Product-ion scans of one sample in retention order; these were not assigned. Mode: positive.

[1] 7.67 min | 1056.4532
537.3940[100]
538.3973[77]
539.3958[38]
540.3956[11]

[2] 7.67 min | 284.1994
225.8531[100]
144.1431[80]
173.0608[74]
200.1887[71]
97.0970[61]
270.1138[61]
258.1177[53]
134.1045[45]
257.1401[18]
202.0289[8]

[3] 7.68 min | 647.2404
291.1135[100]
347.1759[81]
147.1172[63]
235.0502[50]
441.2887[43]
189.1649[22]
442.2935[15]
161.1337[14]
292.1187[13]
348.1785[12]
133.0998[11]
385.2292[11]
367.1460[11]
591.3884[11]
236.0574[9]
121.0148[9]
148.1185[8]
403.2369[8]

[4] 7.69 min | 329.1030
162.9366[100]
240.2641[77]
118.9286[41]
136.9408[41]
160.0129[40]
150.9359[40]
116.9296[39]
176.9944[39]
180.9381[39]
312.1726[39]
115.0239[38]
234.9571[38]
146.9284[37]
189.9899[35]
164.9420[35]
246.0222[34]
188.9242[32]
152.9723[31]

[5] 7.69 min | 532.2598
143.0163[100]
529.3811[29]
144.0204[26]
430.0652[23]
169.0701[22]
330.2052[22]
417.0076[21]
448.2154[21]
530.4198[21]
342.2627[18]
161.0241[16]
115.0154[16]
217.9843[16]
247.7704[16]
529.3139[16]
198.0120[15]
386.7379[15]
530.4083[15]

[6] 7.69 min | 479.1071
435.0822[100]
333.1848[91]
126.0493[89]
369.2075[85]
291.7666[83]
251.0458[81]
295.0188[78]
305.1514[78]
325.1147[78]
371.0294[78]
199.0918[74]
303.0273[72]
361.1400[70]
477.2886[70]
107.0844[69]
474.8290[69]
477.2217[63]
252.0430[57]

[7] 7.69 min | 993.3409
537.3917[100]
479.2676[50]
363.1691[42]
538.3935[22]
480.2713[21]
539.3880[18]
307.1057[15]
478.3106[12]
475.2989[11]
419.2399[10]
115.0261[9]
364.1744[8]
308.1050[8]
301.9992[7]
265.8292[7]
116.0572[7]
479.2083[7]
147.0635[7]

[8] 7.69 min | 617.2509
240.9575[100]
409.1448[78]
577.3306[68]
242.9604[64]
578.3358[51]
241.9638[49]
411.1476[48]
330.1184[37]
197.9336[30]
300.0655[28]
168.9426[28]
537.3710[28]
99.0422[27]
579.3450[27]
170.9364[25]
230.9966[25]
261.0129[25]
276.9867[25]

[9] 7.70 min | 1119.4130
537.3913[100]
538.3972[29]
471.1027[18]
473.0998[14]
172.1169[12]
539.3981[11]
226.9506[6]
286.0360[5]
474.0992[4]

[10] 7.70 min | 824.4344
143.0142[100]
656.4097[49]
283.2691[35]
419.3234[35]
194.0079[29]
312.2605[29]
102.0517[29]
331.1100[29]
153.1693[28]
174.9614[28]
217.8639[28]
268.2555[28]
331.1390[28]
102.9524[26]
162.0257[26]
348.2388[26]
271.1187[25]
268.2229[25]

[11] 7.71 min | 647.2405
347.1758[100]
291.1140[94]
147.1177[91]
235.0509[43]
441.2900[43]
442.2936[35]
348.1779[22]
385.2317[20]
329.1641[15]
189.1641[14]
592.3986[13]
292.1185[13]
403.2375[12]
236.0510[12]
349.1780[10]
479.2744[9]
132.0916[9]
121.0126[9]

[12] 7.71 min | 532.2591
143.0160[100]
115.0228[30]
530.4142[27]
104.9994[26]
161.0307[18]
529.4023[18]
285.2657[16]
123.0839[15]
145.0083[15]
101.0349[14]
175.0352[14]
193.0444[14]
329.2151[13]
344.2540[13]
106.0039[13]
179.8737[13]
216.9790[12]
336.2253[12]

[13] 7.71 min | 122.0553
106.0638[100]
107.0696[36]
104.2083[35]

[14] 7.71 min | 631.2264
575.3449[100]
471.0462[70]
537.6348[67]
498.3107[62]
610.1078[62]
233.1463[61]
628.9219[60]
189.0966[56]
131.0872[55]
390.1192[54]
179.1164[53]
227.9455[53]
251.0902[52]
219.9470[49]
260.0685[49]
433.2576[49]
397.1399[48]
569.4357[48]

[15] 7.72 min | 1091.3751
577.3303[100]
579.3304[51]
409.1453[35]
578.3365[27]
411.1427[25]
240.9552[20]
580.3365[19]
242.9561[18]
572.2841[8]
403.1956[8]
443.2614[6]
575.3434[6]
538.4196[6]
1033.8126[6]
544.2775[6]
356.1497[5]
447.1585[5]
558.3435[5]

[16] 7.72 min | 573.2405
240.9533[100]
388.2894[51]
365.2289[47]
244.1434[45]
409.1419[43]
419.9105[37]
168.9357[36]
463.2387[35]
161.0317[34]
196.9447[33]
460.2877[33]
541.8286[32]
186.9461[30]
187.0741[30]
515.3366[30]
191.0201[29]
381.0834[29]
215.8328[28]

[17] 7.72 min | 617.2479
240.9572[100]
242.9596[93]
577.3344[81]
409.1482[60]
170.9333[46]
168.9435[42]
329.1158[41]
195.9283[37]
578.3400[37]
579.3391[36]
162.9366[29]
580.3440[28]
125.1081[28]
255.2254[26]
220.9268[25]
500.2141[25]
230.9996[24]
128.9822[24]

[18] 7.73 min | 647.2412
291.1130[100]
441.2913[65]
147.1156[64]
347.1746[57]
235.0513[42]
348.1850[24]
403.2467[22]
442.2893[21]
148.1186[21]
292.1203[20]
385.2288[16]
189.1606[15]
591.3904[14]
236.0557[13]
367.1509[10]
161.1300[10]
443.2904[9]
404.2380[9]

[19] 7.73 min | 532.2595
529.4040[100]
143.0159[81]
530.4113[52]
115.0223[34]
104.9954[25]
527.4020[14]
133.0314[14]
508.3528[12]
528.5179[12]
382.2888[12]
500.3120[11]
121.9559[10]
227.0929[10]
144.0167[10]
151.1757[10]
206.8866[10]
161.0291[9]
487.3181[9]

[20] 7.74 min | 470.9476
172.1149[100]
116.0540[42]
173.1195[29]
251.0455[19]
204.0891[16]
270.0318[14]
174.1113[14]
469.3415[14]
117.0549[13]
159.1681[13]
295.2103[13]
221.9961[12]
268.0262[11]
236.0269[11]
363.1816[10]
183.0453[10]
205.0955[9]
97.9519[9]

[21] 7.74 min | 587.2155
147.0828[100]
151.1561[91]
250.0249[87]
580.4931[83]
307.1957[81]
365.3772[81]
454.4352[75]
294.8343[74]
171.1025[70]
342.9738[70]
355.2263[70]
509.2372[70]
516.9825[70]
541.4395[70]
572.4269[70]
230.1534[64]
520.5682[64]
195.1379[62]

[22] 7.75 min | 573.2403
409.1509[100]
149.1392[70]
370.7611[53]
532.4694[51]
311.2801[50]
369.2183[50]
515.3185[50]
222.9460[47]
571.4036[47]
143.0175[46]
365.2631[46]
168.9356[45]
573.2415[43]
344.4202[42]
419.2582[42]
296.3330[41]
240.9593[38]
461.3173[38]

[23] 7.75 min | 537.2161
369.2062[100]
515.1561[22]
533.5540[20]
178.1668[20]
345.3554[20]
534.3542[19]
186.0900[19]
266.8005[18]
295.1899[18]
316.2404[18]
523.3604[18]
315.3032[17]
237.9297[17]
258.8824[17]
301.9959[17]
418.6758[17]
436.1542[17]
456.1425[17]

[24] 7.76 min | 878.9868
471.1035[100]
172.1150[58]
473.1013[44]
472.1050[27]
116.0525[18]
286.0333[9]
173.1168[8]
474.1029[7]
268.0251[4]
475.0971[4]

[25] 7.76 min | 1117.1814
471.1029[100]
473.1025[64]
172.1152[54]
472.1062[29]
537.3904[26]
538.3953[13]
474.1040[12]
116.0527[12]
173.1187[11]
475.0958[9]
286.0348[7]
128.1414[6]
539.3922[6]
288.0327[4]

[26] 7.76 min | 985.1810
471.1025[100]
172.1137[67]
473.1000[66]
472.1064[26]
116.0524[26]
474.1068[11]
268.0214[10]
286.0338[9]
174.1133[7]
173.1173[7]
475.0994[7]
288.0313[5]
419.2292[5]
270.0212[5]
117.0559[5]
128.1362[5]
395.1555[5]
307.1063[4]

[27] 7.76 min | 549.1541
161.0579[100]
225.0745[90]
321.1294[73]
489.3089[72]
377.1885[70]
179.0647[66]
298.3422[62]
207.0604[61]
133.0633[60]
490.3178[59]
162.0613[54]
433.2512[49]
265.0641[44]
491.3351[43]
165.0589[41]
547.3279[38]
120.9295[37]
267.7245[36]

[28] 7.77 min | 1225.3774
577.3329[100]
579.3318[58]
709.3761[37]
578.3357[32]
409.1423[24]
240.9566[22]
711.3762[19]
580.3344[16]
538.3863[11]
710.3870[11]
411.1450[11]
712.3812[9]
537.3885[8]
581.3217[8]
412.1489[6]
582.3279[5]
410.1603[5]
434.8915[5]

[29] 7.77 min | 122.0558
107.0723[100]
106.0653[88]
108.0744[41]
107.0165[32]

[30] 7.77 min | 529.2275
143.0130[100]
115.0211[97]
123.1193[62]
139.0844[62]
161.0267[59]
208.0706[58]
133.0899[55]
293.1929[55]
140.1356[54]
183.0611[54]
217.1947[52]
97.0577[47]
207.0646[47]
233.2041[47]
471.3228[47]
163.1501[46]
179.0724[46]
515.4045[46]

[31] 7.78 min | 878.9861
471.1032[100]
172.1148[65]
473.1019[60]
472.1057[24]
116.0526[16]
474.1057[13]
128.1447[11]
286.0328[9]
475.1042[8]
173.1169[7]
288.0332[5]
268.0228[5]

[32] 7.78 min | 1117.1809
471.1035[100]
473.1023[59]
172.1151[37]
472.1054[26]
537.3902[24]
116.0526[12]
474.1017[11]
538.3939[10]
286.0359[8]
475.0959[8]
173.1155[6]
128.1437[5]
268.0284[4]

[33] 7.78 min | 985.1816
471.1039[100]
473.1033[62]
172.1140[52]
472.1060[30]
116.0534[20]
173.1169[16]
474.1042[13]
475.1073[11]
476.1044[7]
128.1434[7]
174.1082[7]
419.2351[6]
286.0336[5]
287.0312[5]

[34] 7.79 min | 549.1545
179.0695[100]
121.0631[82]
489.3052[80]
138.0607[78]
207.0586[75]
189.0550[72]
547.3815[71]
132.0999[68]
185.0784[64]
145.0816[61]
132.0176[56]
173.0896[56]
225.1149[56]
122.0660[54]
161.0579[54]
299.3560[53]
378.1909[53]
531.2903[53]

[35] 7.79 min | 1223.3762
577.3310[100]
579.3304[51]
578.3359[43]
409.1488[23]
709.3766[22]
580.3372[15]
710.3831[13]
537.3944[11]
240.9574[10]
711.3719[10]
411.1451[9]
712.3801[5]
538.4031[5]
242.9531[5]
241.9683[4]

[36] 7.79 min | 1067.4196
553.3671[100]
551.4080[62]
551.3516[60]
554.3718[44]
552.3623[35]
552.4250[33]
167.0680[30]
550.3235[28]
553.4247[26]
538.4006[26]
537.3850[24]
549.3346[23]
155.1810[20]
429.1458[20]
168.2148[19]
263.1333[19]
350.1173[19]
340.8249[18]

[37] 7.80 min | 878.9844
471.1002[100]
172.1139[63]
473.0975[53]
472.1035[28]
116.0508[25]
158.9627[18]
474.1057[13]
288.0343[12]
286.0345[11]
226.9500[11]
173.1209[11]
475.0938[9]
268.0251[8]
227.9543[7]
366.1381[6]
174.1133[6]
184.8858[6]
118.0511[5]

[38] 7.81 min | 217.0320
172.1140[100]
173.1076[43]
202.1361[42]
174.1304[29]

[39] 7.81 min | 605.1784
537.3911[100]
538.3942[52]
539.3992[13]
369.1939[9]
603.4404[9]
234.2230[8]
438.0635[8]
537.4866[8]
223.1330[8]
427.4520[8]
145.1004[7]
158.9571[7]
252.8777[7]
194.2102[7]
492.2729[7]
247.7545[7]
269.1459[7]
381.1607[7]

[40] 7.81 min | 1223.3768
577.3314[100]
579.3311[41]
578.3363[32]
709.3789[21]
580.3316[20]
711.3743[17]
409.1472[17]
710.3813[10]
410.1371[8]
240.9589[6]
242.9566[6]
537.3896[6]
712.3759[5]
411.1466[5]
581.3317[5]

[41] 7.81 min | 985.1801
471.1013[100]
172.1149[75]
473.0977[43]
472.1037[35]
474.1050[17]
286.0316[17]
537.3920[14]
128.1427[13]
173.1189[9]
475.0962[9]
268.0218[7]
288.0332[7]
398.3462[6]
174.1156[6]
473.2426[6]
184.9241[6]
116.0513[6]
287.0386[6]

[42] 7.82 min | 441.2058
189.1676[100]
223.1539[76]
438.2394[75]
438.7886[75]
168.0157[73]
393.4318[71]
337.2950[64]
139.0326[58]
428.2260[58]
260.1132[56]
439.3016[51]
181.0419[49]
127.1106[46]
180.9455[46]
371.1594[44]
256.2564[41]
438.5052[36]
267.7437[32]

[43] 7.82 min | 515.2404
143.0166[100]
115.0214[36]
161.0253[16]
105.0002[13]
133.0311[10]
144.0179[8]
145.0129[5]
119.0186[4]

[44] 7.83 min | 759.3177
647.4457[100]
535.3267[53]
537.3786[45]
396.2165[44]
480.8463[42]
99.0403[41]
649.4584[41]
728.9678[40]
648.4531[39]
740.2167[37]
405.1788[33]
536.3374[32]
717.4088[32]
117.0608[31]
151.9525[31]
749.2770[30]
756.5890[30]
647.5002[29]

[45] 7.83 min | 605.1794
537.3871[100]
538.4009[18]
539.3979[17]
603.4038[17]
158.9699[12]
230.9967[12]
496.0654[11]
178.9727[11]
195.8309[11]
326.1421[10]
433.2992[10]
602.5560[10]
535.3854[10]
369.2108[10]
537.4736[10]
602.8589[10]
164.9830[9]
269.2509[9]

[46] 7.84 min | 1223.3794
577.3330[100]
579.3318[48]
578.3369[33]
709.3742[24]
580.3347[19]
409.1441[16]
411.1454[13]
240.9568[12]
710.3861[11]
711.3774[11]
712.3800[7]
581.3355[6]
537.3844[5]
412.1501[5]
410.1436[5]
538.3807[5]

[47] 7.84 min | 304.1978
212.2412[100]
178.9993[49]
161.1151[42]
217.0715[42]
276.1561[40]
144.9593[38]

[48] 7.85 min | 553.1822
551.6318[100]
550.6344[75]
551.3351[39]
163.0790[35]
109.1062[34]
298.3422[32]
471.3605[31]
513.2654[31]
133.1015[28]
194.0553[27]
249.1793[27]
313.1725[27]
480.2139[27]
189.2309[26]
536.7496[26]
551.3830[26]
184.8866[26]
551.3508[25]

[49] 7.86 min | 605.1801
537.3914[100]
538.3942[49]
539.4099[17]
603.4113[11]
129.9834[7]
419.2994[7]
401.8104[6]
299.2492[6]
405.1606[6]
536.2748[6]
602.3853[6]
121.0369[6]
529.2416[6]
603.2747[6]
523.8161[6]
530.9187[6]
535.8647[6]
542.4686[6]

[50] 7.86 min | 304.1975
212.2341[100]
184.8514[31]
172.1430[27]
290.1882[25]
293.3396[25]
260.1297[23]
107.8686[23]
235.1229[23]
182.9647[22]
175.0749[20]
96.0838[19]
190.1300[19]
213.2444[19]
287.1246[19]
302.1483[18]
287.7151[17]
297.0560[16]

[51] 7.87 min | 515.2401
143.0158[100]
115.0221[42]
105.0012[34]
133.0302[19]
144.0204[16]
161.0272[15]
145.0113[9]
119.0175[8]
134.0282[7]
403.1792[7]
116.0278[5]
327.0335[5]
142.9817[5]
462.5231[4]
135.0277[4]
141.9057[4]
118.1311[4]
106.0035[4]

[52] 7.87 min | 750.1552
709.3777[100]
710.3804[58]
711.3756[54]
693.3475[22]
712.3800[22]
695.3478[11]
694.3549[8]
696.3464[4]
387.2099[4]
653.3145[4]
654.3100[4]

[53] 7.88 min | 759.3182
647.4435[100]
537.3929[69]
535.3138[51]
686.4412[48]
648.4485[37]
518.3234[35]
423.2006[34]
131.0883[30]
405.1758[30]
728.4742[29]
517.3048[28]
728.0230[25]
293.0732[24]
611.3073[24]
305.1233[24]
379.3638[24]
253.0714[23]
584.2678[23]

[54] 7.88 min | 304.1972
212.2354[100]
172.1114[38]
258.1268[37]
302.2480[36]
160.9305[35]
286.1334[32]
260.1549[32]
164.1148[31]
302.1892[31]
113.0600[27]
201.9069[25]
174.0568[24]
288.1603[24]

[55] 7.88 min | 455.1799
452.2269[100]
324.8525[71]
130.1602[67]
181.0499[54]
211.1073[48]
426.7281[48]

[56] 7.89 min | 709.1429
707.5014[100]
707.4623[76]
537.3733[50]
686.1648[50]
300.1597[47]
207.1412[46]
209.0131[45]
283.1583[42]
371.1517[37]
538.3945[34]
706.6586[34]
651.0695[32]
706.4993[32]
693.3141[31]
115.0729[31]
389.1994[30]
438.2135[30]
656.3260[30]

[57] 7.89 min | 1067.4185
553.3665[100]
537.3919[40]
551.3146[36]
552.4122[26]
551.4061[22]
464.0139[22]
553.5469[21]
552.3179[19]
540.3882[18]
549.3426[18]
132.0745[18]
284.8185[18]
327.9016[16]
559.2697[15]
539.4092[15]
555.3679[15]
297.0938[14]
244.9555[14]

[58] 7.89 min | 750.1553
709.3792[100]
711.3800[60]
710.3853[49]
712.3814[23]
693.3472[23]
694.3483[14]
695.3476[11]
653.3146[4]
387.2056[4]

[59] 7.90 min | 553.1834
551.3196[100]
550.6240[54]
551.6237[35]
299.3472[34]
551.6391[30]
551.4227[29]
251.1402[22]
193.0473[22]
297.3412[22]
197.2119[21]
313.1793[20]
337.3430[20]
216.9220[20]
146.0949[18]
326.3004[18]
109.0895[18]
237.1168[18]
281.0556[18]

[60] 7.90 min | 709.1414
707.4670[100]
664.4335[64]
537.3854[58]
664.9466[56]
305.2871[55]
194.1078[52]
660.0134[52]
412.1004[51]
707.4285[47]
654.4620[45]
707.1781[45]
572.3748[44]
115.9758[41]
173.1576[41]
300.1449[41]
479.2545[41]
673.4211[41]
694.3438[41]

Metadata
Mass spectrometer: maXis
Preparation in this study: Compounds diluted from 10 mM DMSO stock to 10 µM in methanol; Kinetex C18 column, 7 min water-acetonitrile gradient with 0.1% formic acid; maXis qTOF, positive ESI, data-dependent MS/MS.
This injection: run type: standard; material: natural product library compound MLS001140379; method: Bruker maXis qTOF, positive ESI, C18 reversed phase LC-MS/MS
Data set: NIH Natural Products Library
